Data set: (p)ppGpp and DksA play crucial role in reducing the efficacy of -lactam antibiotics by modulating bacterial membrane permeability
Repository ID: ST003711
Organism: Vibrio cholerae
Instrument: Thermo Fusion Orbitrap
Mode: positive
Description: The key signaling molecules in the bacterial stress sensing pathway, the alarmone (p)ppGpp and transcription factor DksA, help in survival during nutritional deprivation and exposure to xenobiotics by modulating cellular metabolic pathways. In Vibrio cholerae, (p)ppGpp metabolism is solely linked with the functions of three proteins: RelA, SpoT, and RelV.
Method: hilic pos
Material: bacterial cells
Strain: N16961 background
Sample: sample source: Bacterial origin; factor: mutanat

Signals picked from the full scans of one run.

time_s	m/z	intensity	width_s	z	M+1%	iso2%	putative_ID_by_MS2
54	504.324	2.7e6	7	1	31	5
54	545.350	1.2e6	7	1	32	-
54	492.324	8.8e5	7	1	30	5
54	603.403	5.2e5	7	-	-	-
54	532.355	4.3e5	7	-	-	-
54	525.253	4.2e5	7	1	28	-
54	475.297	2.8e5	7	1	29	-
54	678.507	2.5e5	7	1	40	-	C36H73NO8P+
54	417.126	2.2e5	5	-	-	-
54	403.111	2.1e5	7	-	-	-
54	487.297	1.7e5	7	-	-	-
54	704.523	1.6e5	5	1	40	-	C38H75NO8P+
54	343.074	1.4e5	5	-	-	-
54	389.095	1.3e5	7	-	-	-
54	513.253	1.2e5	7	-	-	-
54	520.355	1.0e5	7	-	-	-
56	676.491	1.1e5	7	1	40	-	C36H71NO8P+
58	738.528	1.2e7	9	1	42	10	PG 32:1, C38H73O10P [M+NH4]+
58	764.544	5.1e6	9	1	45	13	PG 34:2, C40H75O10P [M+NH4]+
58	575.503	1.3e6	9	1	43	6
58	721.502	1.1e6	9	1	42	11	C38H73O10P [M+H]+
58	759.457	9.8e5	9	1	43	-
58	785.473	5.6e5	9	1	44	9
58	747.517	3.9e5	7	1	45	-	C40H76O10P+
58	719.486	3.0e5	9	1	44	-
58	792.575	2.9e5	7	1	48	-	PG 36:2, C42H79O10P [M+NH4]+
58	757.442	2.8e5	9	-	-	-
58	577.519	1.7e5	9	1	42	-
58	779.556	1.2e5	9	1	47	-
58	778.559	1.1e5	7	-	-	-
59	549.488	4.0e6	9	1	39	7	C35H65O4+
59	736.513	3.6e6	9	1	42	-	PG 32:2, C38H71O10P [M+NH4]+
59	547.472	1.1e6	9	1	40	-
59	710.497	9.5e5	7	-	-	-	PG 30:1, C36H69O10P [M+NH4]+
59	711.497	7.8e5	7	-	-	-
59	712.512	5.9e5	7	1	44	11
59	521.457	3.3e5	7	1	36	-	C33H61O4+
59	523.472	2.8e5	7	1	37	-
59	935.644	1.3e5	5	-	-	-
59	684.481	1.0e5	7	1	42	-	PG 28:0, C34H67O10P [M+NH4]+
61	670.468	3.7e6	7	1	45	11	C40H64NO7+
61	698.499	1.3e6	7	1	46	-	C42H68NO7+
61	547.459	1.1e6	5	-	-	-	C32H59N4O3+
61	691.397	5.9e5	7	1	42	7
61	680.480	5.1e5	7	1	42	10
61	663.454	2.4e5	7	1	43	-
61	531.274	1.9e5	5	-	-	-
61	719.428	1.8e5	7	-	-	-
61	653.441	1.5e5	7	-	-	-
61	536.165	1.2e5	7	1	39	-
61	760.587	9.7e4	7	-	-	-
63	315.253	2.2e6	7	1	20	-	Dibutyl sebacate, C18H34O4 [M+H]+
63	502.316	1.4e6	5	1	30	-	C29H44NO6+
63	431.179	1.1e6	7	-	-	-
63	523.246	7.1e5	5	-	-	-
63	332.280	6.7e5	7	-	-	-	C18H34O4 [M+NH4]+
63	485.290	4.5e5	5	-	-	-
63	338.342	1.7e5	5	-	-	-
64	414.216	8.6e6	9	-	-	-
64	434.312	2.3e6	9	1	25	3	C23H40N5O3+
64	398.241	8.0e5	7	1	21	-
64	421.317	6.8e5	11	1	23	-
64	550.447	4.8e5	7	1	35	-
64	392.255	4.4e5	7	-	-	-
64	456.441	3.1e5	7	1	31	-
64	409.281	3.0e5	7	-	-	-
64	484.473	2.1e5	9	-	-	-
64	393.382	2.0e5	5	-	-	-
64	427.247	1.9e5	5	-	-	-
64	512.504	1.8e5	7	-	-	-
64	662.476	1.8e5	7	-	-	-
64	449.349	1.7e5	11	1	36	-
64	393.194	1.5e5	5	-	-	-
64	518.311	1.4e5	5	-	-	-
64	452.394	1.4e5	12	-	-	-
64	386.327	1.3e5	7	-	-	-
64	809.564	1.1e5	7	-	-	-
64	408.368	1.1e5	10	-	-	-
64	407.302	1.0e5	5	-	-	-
64	690.507	9.4e4	9	1	51	-
64	429.228	8.9e4	7	-	-	-
66	393.286	1.2e8	7	1	23	3
66	453.167	2.7e7	11	1	26	7
66	376.260	2.2e7	7	1	23	2	C21H34N3O3+
66	768.538	1.2e7	7	1	48	11
66	789.467	3.5e6	7	1	45	12
66	437.193	1.2e6	9	1	26	-
66	751.511	1.1e6	7	1	49	12
66	372.347	6.6e5	7	1	26	-
66	773.494	3.5e5	7	1	44	-
66	482.405	2.6e5	7	-	-	-
66	526.431	2.1e5	5	-	-	-
66	496.421	2.1e5	7	-	-	-
66	570.457	2.1e5	5	-	-	-
66	468.390	2.0e5	10	-	-	-
66	446.253	2.0e5	7	-	-	-
66	438.379	1.8e5	7	-	-	-
66	540.447	1.6e5	7	-	-	-
66	516.295	1.6e5	7	-	-	-
66	432.348	1.6e5	7	1	36	-
66	424.364	1.3e5	10	-	-	-
66	331.284	1.1e5	7	-	-	-
66	628.499	1.1e5	5	-	-	-
66	277.107	1.1e5	7	-	-	-
66	348.311	1.0e5	7	-	-	-
66	432.142	9.6e4	5	-	-	-
66	328.321	9.4e4	7	-	-	-
66	415.316	9.2e4	7	-	-	-
66	391.223	8.9e4	9	-	-	-
68	432.238	1.4e8	9	1	27	4
68	415.212	8.1e7	9	1	27	4
68	846.442	1.9e7	7	1	54	15
68	867.371	5.8e6	7	1	55	16
68	119.086	2.8e6	7	1	10	-
68	281.138	2.2e6	7	1	17	-	C15H21O5+
68	828.419	1.1e6	7	1	51	14
68	397.201	9.9e5	7	1	27	-	C24H29O5+
68	295.118	9.4e5	7	1	19	-	C15H19O6+
68	135.080	7.9e5	7	1	11	-	C9H11O+
68	344.316	6.7e5	7	1	26	-
68	429.861	1.9e5	9	-	-	-
68	434.635	1.9e5	9	-	-	-
68	851.398	1.7e5	7	-	-	-
68	300.290	1.6e5	7	-	-	-
68	614.484	1.4e5	7	-	-	-
68	107.086	1.4e5	7	-	-	-
68	512.415	1.4e5	7	-	-	-
68	556.442	1.4e5	7	-	-	-
68	387.311	1.3e5	7	-	-	-
68	450.380	1.2e5	7	-	-	-
68	417.468	1.1e5	9	-	-	-
68	644.494	9.3e4	5	-	-	-
68	127.039	9.3e4	7	-	-	-
70	272.258	4.7e5	7	-	-	-	C16H34NO2+
70	422.348	2.2e5	7	-	-	-
70	488.301	2.0e5	9	1	29	-
70	316.285	1.5e5	5	-	-	-
70	448.233	1.2e5	9	-	-	-
72	473.265	6.5e6	12	1	28	4
72	460.269	1.6e6	9	1	30	4	C26H38NO6+
72	311.258	2.9e5	9	1	20	-
72	493.292	2.9e5	7	1	26	-
72	238.099	1.7e5	7	-	-	-	Ketamine, C13H16ClNO [M+H]+
72	244.227	1.1e5	7	-	-	-
72	339.289	9.2e4	7	-	-	-
73	485.287	1.2e6	7	1	25	-	C22H46O9P+
73	467.277	8.4e5	7	1	22	-
73	511.303	4.4e5	7	1	25	-
73	483.272	4.2e5	7	1	22	-	C22H43O9P [M+H]+
73	523.243	3.0e5	7	-	-	-
73	449.266	2.6e5	7	-	-	-
73	465.261	2.4e5	7	-	-	-
73	313.274	1.7e5	7	-	-	-
73	521.228	1.3e5	7	1	28	-
73	549.259	1.2e5	7	-	-	-
75	112.896	1.6e5	7	-	-	-
75	501.353	1.5e5	7	1	30	-
77	316.212	5.7e5	5	1	17	-	C16H30NO5+
77	383.264	1.7e5	7	-	-	-
79	716.523	4.7e6	9	1	44	9	PE 34:2, C39H74NO8P [M+H]+
79	262.074	1.5e5	5	-	-	-
79	730.538	1.1e5	7	-	-	-	PE 35:2, C40H76NO8P [M+H]+
81	688.491	8.1e6	7	1	41	-
81	690.507	7.5e6	7	1	39	9
81	290.269	3.2e6	7	1	16	-	C16H36NO3+
81	662.476	2.9e6	9	1	37	5
81	344.316	1.4e6	7	1	19	-
81	243.183	9.1e5	5	2	25	-
81	660.460	5.3e5	7	1	38	-	PE 30:2, C35H66NO8P [M+H]+
81	726.447	3.4e5	9	1	44	-
81	728.463	3.2e5	9	1	43	-
81	372.347	2.4e5	9	1	22	-	C22H46NO3+
81	351.249	1.4e5	5	-	-	-
81	700.431	1.1e5	7	-	-	-
82	485.358	8.9e5	9	1	27	-	C26H49N2O6+
82	634.444	3.1e5	7	1	37	-
82	288.290	2.4e5	9	1	12	34
82	704.486	2.4e5	7	1	38	-
82	706.502	2.3e5	7	1	46	-
82	343.296	2.2e5	5	-	-	-
82	521.335	2.0e5	7	-	-	-
82	732.517	1.8e5	7	1	45	-
82	664.492	1.5e5	9	1	45	-
82	636.460	1.4e5	7	1	39	-
82	678.471	1.2e5	7	1	38	28
82	344.352	1.0e5	5	-	-	-
82	581.240	8.9e4	7	-	-	-
84	274.274	5.3e7	7	1	17	1
84	302.306	3.5e7	7	1	19	43
84	330.337	2.5e7	7	1	21	21	C20H44NO2+
84	454.293	1.7e7	7	1	22	3	LPE 16:0, C21H44NO7P [M+H]+
84	480.309	1.1e7	7	1	24	3	LPE 18:1, C23H46NO7P [M+H]+
84	452.277	9.2e6	7	1	21	-	LPE 16:1, C21H42NO7P [M+H]+
84	318.300	7.5e6	7	1	19	2
84	356.352	4.7e6	7	1	23	2
84	374.363	4.4e6	7	1	23	3
84	246.243	4.1e6	9	1	15	1	C14H32NO2+
84	346.332	3.7e6	7	1	22	2
84	358.368	1.9e6	7	1	25	-
84	258.279	1.9e6	7	1	16	-
84	426.261	1.3e6	7	1	21	-
84	492.249	9.3e5	7	1	20	5
84	402.394	8.4e5	7	1	24	-
84	286.310	7.6e5	7	1	19	-	C18H40NO+
84	518.264	4.7e5	7	1	27	-	C23H46KNO7P+
84	400.379	4.7e5	7	1	26	-	C24H50NO3+
84	490.233	4.2e5	7	1	19	-
84	316.321	4.2e5	7	1	14	-	C19H42NO2+
84	256.300	3.7e5	7	-	-	-
84	494.324	3.7e5	7	1	26	-
84	482.324	3.6e5	7	1	26	-
84	362.327	2.6e5	7	1	17	-
84	304.248	2.2e5	7	1	20	-
84	335.254	2.2e5	7	-	-	-
84	907.578	2.1e5	5	-	-	-
84	436.282	2.0e5	7	-	-	-
84	244.263	2.0e5	7	1	22	-
84	314.342	1.8e5	7	-	-	-
84	284.331	1.7e5	7	-	-	-
84	364.261	1.6e5	7	-	-	-
84	354.337	1.6e5	7	-	-	-
84	311.258	1.5e5	7	-	-	-
84	342.373	1.5e5	7	-	-	-
84	476.275	1.4e5	7	1	22	-
84	326.378	1.2e5	7	-	-	-
84	424.246	1.2e5	7	-	-	-
84	312.326	1.1e5	7	-	-	-
84	242.284	9.8e4	11	-	-	-
84	306.264	9.1e4	9	-	-	-
84	418.389	9.0e4	7	-	-	-
84	272.295	9.0e4	7	-	-	-
84	412.319	8.8e4	7	-	-	-
86	230.248	1.6e6	9	1	15	-
86	473.265	1.1e6	16	1	26	-
86	530.205	1.6e5	7	-	-	-
86	140.002	8.8e4	23	-	-	-
88	136.940	2.5e5	23	-	-	-
89	288.253	1.8e5	39	1	18	-	C16H34NO3+
91	298.097	5.1e5	21	1	12	4	5'-methylthioadenosine, C11H15N5O3S [M+H]+
91	164.093	1.7e5	14	1	9	-	C7H10N5+
91	262.238	1.5e5	34	1	14	-
91	245.186	9.2e4	19	1	11	-
93	114.893	1.3e5	23	-	-	-
95	296.136	2.2e6	21	1	13	1
96	112.896	3.7e5	21	-	-	-
102	79.021	6.8e5	14	1	2	6
105	752.929	9.5e4	9	-	-	-
107	304.300	2.0e5	9	-	-	-	C21H38N [M]+
107	754.926	1.2e5	12	-	-	-
107	756.923	9.4e4	12	-	-	-
111	218.212	1.2e6	28	1	13	1
112	311.099	4.6e5	21	1	15	-	C12H15N4O6+
112	168.066	2.3e5	11	1	9	-	C8H10NO3+
112	137.046	8.9e4	21	-	-	-
116	737.990	1.8e5	49	-	-	-
116	730.002	1.4e5	49	1	7	-
123	480.309	5.7e5	14	1	24	4	LPE 18:1, C23H46NO7P [M+H]+
123	452.277	4.5e5	19	1	23	-	LPE 16:1, C21H42NO7P [M+H]+
127	454.293	1.1e6	14	1	24	3	LPE 16:0, C21H44NO7P [M+H]+
137	551.062	2.4e5	31	-	-	-
137	875.072	1.2e5	31	-	-	-
139	393.286	3.3e5	9	1	24	-
140	710.070	1.5e5	37	-	-	-
140	448.051	1.2e5	35	1	12	43
140	718.057	1.2e5	37	-	-	-
140	658.067	9.0e4	37	-	-	-
142	721.055	2.8e5	37	1	7	23
142	446.054	2.1e5	33	-	-	-
142	874.074	1.5e5	33	-	-	-
142	501.054	1.5e5	35	-	-	-
142	872.076	1.2e5	33	-	-	-
142	605.064	1.2e5	35	-	-	-
142	289.041	1.2e5	35	-	-	-
142	660.064	9.7e4	37	-	-	-
144	338.050	6.0e5	35	-	-	-
144	340.047	5.0e5	33	-	-	-
144	287.044	3.7e5	33	-	-	-
144	179.041	2.8e5	35	-	-	-
144	342.044	2.0e5	35	-	-	-
144	550.063	1.6e5	31	-	-	-
144	395.048	9.7e4	33	-	-	-
144	181.038	9.1e4	33	-	-	-
146	713.067	4.6e6	37	1	8	77
146	711.070	3.8e6	37	1	9	-
146	717.061	2.0e6	37	-	-	-
146	709.073	2.0e6	37	-	-	-
146	285.047	6.0e5	33	-	-	-
146	707.076	4.7e5	37	-	-	-
146	552.060	4.0e5	33	-	-	-
146	283.050	3.6e5	33	-	-	-
146	554.057	3.2e5	31	1	55	40
146	553.059	3.2e5	31	-	-	-
146	336.053	3.1e5	35	-	-	-
146	177.044	2.8e5	35	-	-	-
146	716.061	2.5e5	35	-	-	-
146	499.057	2.1e5	35	-	-	-
146	391.054	1.9e5	33	-	-	-
146	393.051	1.9e5	33	-	-	-
146	444.057	1.8e5	33	1	27	-
146	497.060	1.5e5	35	-	-	-
146	607.061	1.2e5	33	-	-	-
146	876.071	9.7e4	33	-	-	-
147	719.058	8.5e5	37	-	-	-
147	873.075	1.4e5	33	-	-	-
151	733.996	3.3e5	49	-	-	-
151	731.999	2.9e5	49	-	-	-
151	735.993	2.7e5	49	-	-	-
151	113.035	1.9e5	7	-	-	-	C4H5N2O2+
151	245.077	1.1e5	11	-	-	-
151	739.988	8.8e4	49	-	-	-
153	137.046	3.3e7	16	1	4	-
153	326.110	1.1e6	19	1	13	1
153	138.043	4.7e5	14	1	5	-
153	136.062	2.8e5	9	1	12	-
153	756.923	1.2e5	7	-	-	-
153	754.926	9.2e4	7	-	-	-
153	152.057	9.2e4	19	-	-	-
153	258.279	9.0e4	23	1	19	-
154	124.039	5.2e6	7	1	7	-	C6H6NO2+
154	273.084	2.0e6	10	-	-	-	C10H9N8O2+
154	231.170	3.7e5	9	1	13	-	C11H23N2O3+
156	159.028	3.8e5	16	1	7	-
156	311.040	3.5e5	10	1	13	6	C10H8KN8O2+
156	364.065	3.3e5	16	1	13	-
156	195.099	2.3e5	12	-	-	-
156	295.066	1.0e5	10	-	-	-	C10H8N8NaO2+
158	175.002	4.9e6	14	1	6	8
158	182.104	1.5e5	16	1	8	-
160	212.958	1.8e5	12	1	8	15
160	356.965	1.8e5	12	1	11	42
161	230.248	5.8e5	9	1	17	-
168	268.104	2.0e6	18	1	11	-	C10H14N5O4+
170	473.265	1.6e5	7	1	29	-
170	453.167	1.1e5	7	1	24	-
172	291.049	5.6e5	19	1	11	7
172	332.218	1.2e5	11	1	15	-
172	166.072	1.2e5	14	1	7	-	C6H8N5O+
174	189.073	1.4e5	12	1	10	-
174	217.155	1.0e5	7	1	12	-
174	205.047	1.0e5	12	1	8	7
175	112.896	3.9e5	53	-	-	-
175	74.097	1.5e5	188	-	-	-
177	288.192	1.4e5	9	1	16	-	C13H26N3O4+
181	276.108	7.2e6	9	1	12	1	C11H18NO7+
181	314.064	6.1e6	9	1	12	7
181	589.164	1.4e6	7	1	25	-
181	573.190	1.0e6	7	1	24	-
181	334.161	8.7e5	9	1	14	-
181	298.090	7.8e5	9	1	12	-
181	321.166	5.7e5	7	1	14	-	C13H25N2O7+
181	551.208	4.2e5	7	-	-	-	C22H35N2O14+
181	352.019	4.0e5	9	1	11	13
181	186.076	2.4e5	9	-	-	-	C8H12NO4+
181	138.055	1.3e5	9	-	-	-	C7H8NO2+
181	425.952	1.2e5	9	-	-	-
181	336.045	1.1e5	9	-	-	-
183	387.151	3.1e5	7	1	18	-
188	112.051	1.5e6	14	1	5	-
188	223.094	5.9e5	12	1	10	-	C8H11N6O2+
188	221.170	1.0e5	21	2	21	-
190	302.196	6.9e6	7	1	16	-
190	220.118	3.4e5	7	-	-	-	pantothenic acid, C9H17NO5 [M+H]+
190	233.150	2.7e5	7	1	11	-
190	150.006	1.8e5	16	-	-	-
190	258.170	1.6e5	7	-	-	-	C13H24NO4+
193	174.185	9.3e4	7	-	-	-
199	114.893	1.3e5	53	-	-	-
206	202.180	1.3e7	18	1	12	1	4-Hydroxy-1-(2-hydroxyethyl)-2,2,6,6-tetramethylpiperidine, C11H23NO2 [M+H]+
206	380.976	1.6e5	26	1	12	41
207	314.146	1.3e5	21	1	17	-
207	345.000	1.2e5	25	-	-	-
209	307.044	8.1e6	23	1	11	7
209	575.125	1.4e6	19	1	20	6
209	267.072	3.7e5	19	1	11	-	C10H11N4O5+
209	138.043	1.5e5	16	1	5	-
209	649.057	1.1e5	21	1	24	47
211	137.046	1.1e7	19	1	5	-
211	269.088	6.6e6	19	1	12	1
211	537.169	2.0e6	18	1	21	4
211	291.070	5.2e5	23	1	11	1
211	917.138	9.3e4	19	1	36	47
213	308.041	1.2e5	23	-	-	-
213	613.080	1.2e5	21	-	-	-
214	327.141	8.1e5	19	1	12	1
214	305.028	2.1e5	21	1	12	-
214	559.151	2.0e5	19	1	22	4	C20H24N8NaO10+
214	285.083	1.3e5	19	1	11	-	C10H13N4O6+
216	270.085	9.7e4	19	-	-	-
220	139.050	4.7e5	11	1	7	-	Urocanic acid, C6H6N2O2 [M+H]+
223	420.138	1.5e5	11	1	16	-
225	302.196	3.1e6	11	1	16	1
225	458.093	1.2e5	12	1	17	7
228	432.238	3.5e5	7	1	25	-
228	393.286	3.1e5	7	1	21	-
228	473.265	2.2e5	7	-	-	-
228	453.167	2.2e5	7	-	-	-
228	415.212	1.8e5	7	1	30	-
230	152.057	3.7e6	18	1	5	-
230	303.106	1.0e5	14	1	12	-
232	341.062	1.1e5	14	1	14	8
